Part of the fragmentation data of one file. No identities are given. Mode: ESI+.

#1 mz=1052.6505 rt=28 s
strong (>30%): 545.2258 617.4301

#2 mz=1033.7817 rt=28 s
strong (>30%): 942.5839 415.2546 639.4139 439.2564 441.2736 872.5477 474.3083 414.2682 573.3499 552.2220

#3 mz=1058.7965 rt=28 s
strong (>30%): 661.4011

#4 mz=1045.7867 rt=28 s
strong (>30%): 888.0388 661.4090 553.6660 415.2578 570.7302

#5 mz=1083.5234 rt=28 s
strong (>30%): 732.6643 493.5010 749.2922

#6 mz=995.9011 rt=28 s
strong (>30%): 441.2701 986.6040 503.3132 415.2563 722.4556 898.5614 943.5808 485.3001 590.3740 854.5335 617.3699 459.2798 546.3494 591.3672 573.3530 950.2806 828.5125
medium (5-30%): 723.4632 502.3232

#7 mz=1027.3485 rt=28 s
strong (>30%): 441.2719 855.5266 987.5967 485.2976 714.4568 503.3096 414.2720 943.5952 547.3351 529.3283 546.3482 415.2585

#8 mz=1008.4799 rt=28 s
strong (>30%): 441.2716 943.5839 898.5634 547.3362 854.5337 705.4188 919.3786 529.3224 415.2549 635.3915 773.9650 562.3418

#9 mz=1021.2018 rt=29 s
strong (>30%): 503.3098 441.2714 652.4132 854.5299 679.4279 986.6067 415.2552 782.4863 616.6693 696.4364 529.3297

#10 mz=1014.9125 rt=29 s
strong (>30%): 459.2838 943.5894 725.3054 986.6193 441.2713 942.5917 546.3547 547.3361 828.5112

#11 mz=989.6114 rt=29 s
strong (>30%): 485.2982 441.2694 899.5571 942.5981 415.2531 916.5684 810.5032 635.3957 547.3407 573.3526 414.2693 502.3214 784.4910 986.6222 529.3207 722.4572 943.5757 679.4185
medium (5-30%): 767.4753 459.2798 766.4888 987.6152 634.4017

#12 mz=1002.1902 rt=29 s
strong (>30%): 485.2993 854.5241 441.2656 590.3757 425.0760 419.8323

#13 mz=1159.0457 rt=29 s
strong (>30%): 441.2709 898.5586 459.2839 1115.9512 1103.8552 529.3176 458.3017 810.5145

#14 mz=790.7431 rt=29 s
strong (>30%): 415.2549 459.2823 679.4182 503.3160 529.3265 441.2720 417.2693 635.3975
medium (5-30%): 505.7073 598.3676

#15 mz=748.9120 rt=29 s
strong (>30%): 459.2825 723.4363 414.2702 529.3234 696.4496
medium (5-30%): 552.7302 415.2602 635.3992 603.3337 626.8144 414.7693

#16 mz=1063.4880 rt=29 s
strong (>30%): 441.2709 415.2571 1031.6288 679.4150 987.6067 837.5204 485.2968 617.3774 414.2691 529.3239 986.6017 546.3533 458.2994 899.5507 740.4672 810.5075 898.5565 573.3506 502.3242 943.5724 723.4543 872.5504 766.4842
medium (5-30%): 678.4315 547.3395 459.2836 562.3537 592.8259

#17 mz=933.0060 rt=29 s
strong (>30%): 415.2552 441.2705 485.2972 546.3497 459.2823 617.3787 414.2713 678.4277 529.3297 503.3083 458.2993 573.3495 547.3388 635.3954 811.5027 899.5548 767.4776 916.5709 590.3781 487.3091 925.5736
medium (5-30%): 591.3647 679.4232

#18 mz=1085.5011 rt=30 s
strong (>30%): 441.2702 854.5358 529.3252 942.5917 987.5978 635.3979 485.2946
medium (5-30%): 1030.6338 810.5079 459.2821 1048.6425 414.2710 986.6123 855.5280 851.7248 546.3443 415.2540 573.3530 591.3679 547.3335 546.8586

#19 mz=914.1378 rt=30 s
strong (>30%): 459.2831 811.4930 414.2713 441.2689 899.5579 415.2560 635.3907 828.5228 547.3410 872.5480 679.4193 529.3271 591.3640 590.3770 546.3481 410.0110
medium (5-30%): 767.4803 483.2784 476.3118 826.9019 442.2812 564.3586 670.4938 608.8189 650.3954 439.2607

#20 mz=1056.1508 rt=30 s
strong (>30%): 986.6196 414.2696 441.2680 810.5041 415.2540 898.5557 1031.6433 617.3818 458.2993 679.4120 916.5779 987.6070 828.5211 529.3250 1048.6492 555.3476 547.3432 899.5628 439.2558 661.3947 774.9391 854.5263 443.2798 520.3347 695.8446
medium (5-30%): 564.3732 468.9923 455.4086

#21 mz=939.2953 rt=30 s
strong (>30%): 415.2555 441.2706 503.3073 485.3000 916.5660 459.2834 635.3918 784.4825 741.4658 529.3198 766.4772 661.4071 678.4312 722.4522 573.3503 458.2948 723.4460 547.3394
medium (5-30%): 767.4780 617.3732 900.5579 749.4637 590.3765 899.5469 810.5063 828.5250 546.3572 721.4498

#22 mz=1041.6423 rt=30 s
strong (>30%): 441.2728 529.3194 415.2549 942.5812 916.5665 547.3378 766.4865 661.3989 749.4579 943.5695 898.5717 590.3739 722.4572 899.5506 591.3664 696.4398 459.2804 502.3267
medium (5-30%): 469.3988

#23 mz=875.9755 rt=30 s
strong (>30%): 459.2824 415.2581 503.3067 485.3004 634.4127 635.3845 767.4655 740.9617 811.5041 529.3286 590.3760 441.2680 493.3675 470.5104

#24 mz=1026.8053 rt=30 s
strong (>30%): 986.6129 441.2675 898.5591 485.2952 899.5558 854.5394 459.2827 960.5986 503.3037 415.2577 1004.6262 529.3197 573.3502 546.3526 784.4983 414.2706 828.5129 547.3391 458.2965 987.6002 722.4605 811.5000 766.4861
medium (5-30%): 768.7811 652.4132 633.3851 635.4021

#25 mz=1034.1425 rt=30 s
strong (>30%): 485.2976 916.5760 441.2700 898.5515 723.4431 855.5219 1030.6208 503.3105 899.5529 766.4804 942.5839 986.6101 854.5439 1004.6186 573.3451 634.3994 919.0479 635.3962 502.3209

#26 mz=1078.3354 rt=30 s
strong (>30%): 899.5549 898.5546 942.5826 485.3023 503.3092 441.2695 986.6008 458.2975 987.6025 617.3772 529.3220 634.4028 855.5273 415.2559 661.3993 960.5958 414.2708 547.3359 679.4146 459.2823 811.5043 573.3461 1030.6278 873.5640 635.3888
medium (5-30%): 564.3566 502.3206 854.9833

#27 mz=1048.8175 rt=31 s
strong (>30%): 441.2699 485.2984 547.3388 546.3530 679.4157 740.4608 986.6155 617.3731 942.5972 943.5872 749.4702 415.2535 444.7871 459.2835 681.9518 558.8273 502.3216

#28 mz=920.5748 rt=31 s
strong (>30%): 459.2834 441.2718 591.3626 898.5616 485.2964 503.3077 679.4234 415.2558 723.4473 872.5537 656.9195 529.3196 611.3755 471.9656 442.2710

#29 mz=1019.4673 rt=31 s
strong (>30%): 485.3004 441.2713 987.6024 1004.6285 767.4783 828.5156 942.5861 898.5593 591.3604 978.5880 960.6119 415.2502 782.4894 590.3755 581.3478 439.2528 589.0971 459.2866 455.4011

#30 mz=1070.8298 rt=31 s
strong (>30%): 485.2982 441.2716 1030.6348 986.6135 942.5781 617.3747 738.4401 477.2973 655.8395

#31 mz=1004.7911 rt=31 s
strong (>30%): 485.2960 546.3503 529.3252 678.4288 705.4290 459.6336 641.3846 414.2727 541.1100 408.9291 418.2628 561.4060

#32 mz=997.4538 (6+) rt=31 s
strong (>30%): 441.2718 547.3445 1163.7057 1569.0277 415.2565 1018.1380 459.2827 569.6148 987.6221 485.2979 540.0302 1022.3593 724.4453 497.8401

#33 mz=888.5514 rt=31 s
strong (>30%): 722.4476 443.2827 459.2857 414.2680 415.2560 694.4174 463.2239

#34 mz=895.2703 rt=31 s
strong (>30%): 459.2875 784.4962 441.2682 810.5098 811.4969 679.4118 872.5406 623.0618 828.5214 547.3299 678.4271 485.2955 415.2568 855.5189

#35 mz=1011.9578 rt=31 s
strong (>30%): 441.2741 686.3273 943.6031 722.4472 930.4218 898.5695 415.2550 544.8426 414.2672

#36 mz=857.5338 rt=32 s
strong (>30%): 415.2549 502.3286 547.3396 441.2701 828.5190 573.3481 854.5244 635.3900 696.4331 435.6200 529.3198 405.7574 499.8245

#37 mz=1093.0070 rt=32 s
strong (>30%): 942.5705 1031.6185 854.5302 675.1350 916.3225 441.2718 543.9336 608.3920 502.3217 633.0388 443.2867

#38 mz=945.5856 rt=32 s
strong (>30%): 503.3133 854.5332 617.3831 547.3359 415.2565 635.3998 485.2991 828.5262 441.2725 414.2691 492.3297

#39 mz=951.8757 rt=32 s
strong (>30%): 786.7591 661.4084 547.3435 415.2629 483.6410

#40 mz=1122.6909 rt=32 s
strong (>30%): 414.2718 562.7511 661.2468 555.5716 615.1243

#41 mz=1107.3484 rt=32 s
strong (>30%): 1107.3496 1074.6694

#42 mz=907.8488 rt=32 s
strong (>30%): 3579.4419 1031.9779 2885.2654 1704.4921

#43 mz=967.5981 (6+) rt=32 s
strong (>30%): 3163.6223 2714.9043 1623.5240 866.1085 870.7985 572.2114 414.2662 430.0393 489.4020

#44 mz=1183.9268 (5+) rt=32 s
strong (>30%): 4754.6299 1806.4174 1237.4330 1878.4679 810.5076

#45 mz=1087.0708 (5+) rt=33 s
strong (>30%): 1121.1340 1865.7920 982.1707 832.1706 548.5502

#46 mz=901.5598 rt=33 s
strong (>30%): 437.2845 890.3234 410.1772

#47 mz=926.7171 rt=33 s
strong (>30%): 662.9994 862.3768 544.2139

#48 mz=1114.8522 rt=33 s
strong (>30%): 441.2742 502.3210 485.2942 408.1404 406.2681

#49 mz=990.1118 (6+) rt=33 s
strong (>30%): 3601.1736 5624.0166 5708.1807 4652.8027 4707.4717 617.3765 3578.8264 2901.2144 1207.7224 499.8883

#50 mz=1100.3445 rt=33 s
strong (>30%): 942.5918 917.6120 873.8022 544.5546 427.9416

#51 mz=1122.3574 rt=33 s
strong (>30%): 572.2360 613.8231

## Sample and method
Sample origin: Homo sapiens
Instrument: Thermo Q Exactive Orbitrap
Sample: genotype: wild type control; material: prostate cancer cells; strain: 22Rv1; extract: butanol-methanol 1:1; chromatography: Reversed phase; Acquity CSH C18 (100 x 2.1mm, 1.7um); condition: 22rv1_CTL
Dataset: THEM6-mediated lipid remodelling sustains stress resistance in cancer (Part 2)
